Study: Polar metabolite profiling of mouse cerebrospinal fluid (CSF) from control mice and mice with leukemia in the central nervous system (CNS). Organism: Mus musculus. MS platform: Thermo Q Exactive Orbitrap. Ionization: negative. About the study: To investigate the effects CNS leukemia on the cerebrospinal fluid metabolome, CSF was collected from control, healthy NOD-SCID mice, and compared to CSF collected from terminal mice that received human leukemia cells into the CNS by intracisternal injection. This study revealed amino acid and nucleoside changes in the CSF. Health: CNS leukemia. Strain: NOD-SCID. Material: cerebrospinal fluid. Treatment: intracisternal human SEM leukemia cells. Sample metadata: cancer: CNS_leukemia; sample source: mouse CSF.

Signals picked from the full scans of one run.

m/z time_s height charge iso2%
395.172 294 4.1e6 - -
259.970 295 4.3e6 - -
302.015 295 2.6e6 - -
156.002 295 2.0e6 - -
82.996 295 1.7e6 - -
399.960 295 1.7e6 - -
139.985 296 4.5e6 - -
205.974 296 2.1e6 - -
164.989 298 3.1e6 - -
201.021 298 2.8e6 - -
229.993 298 2.6e6 - -
396.934 298 1.9e6 - -
310.977 298 1.4e6 - -
261.592 299 1.5e6 - -
322.989 299 1.3e6 - -
177.979 300 3.5e6 - -
257.869 301 5.0e6 - -
228.979 301 4.9e6 - -
258.004 301 4.0e6 - -
278.983 301 3.9e6 - -
111.994 301 3.0e6 - -
88.107 301 2.6e6 - -
395.023 301 1.7e6 - -
307.004 302 2.7e6 - -
306.967 303 4.9e6 - -
258.092 303 4.5e6 - -
232.986 303 2.7e6 - -
394.901 303 2.0e6 - -
212.018 303 1.7e6 - -
228.951 303 1.6e6 - -
243.990 303 1.5e6 - -
791.000 304 4.2e6 - -
812.923 304 3.4e6 - -
225.997 304 3.3e6 - -
94.996 304 1.9e6 - -
226.009 306 3.0e6 - -
310.977 306 2.3e6 - -
243.985 306 2.2e6 - -
428.933 306 2.0e6 - -
212.984 309 4.1e6 - -
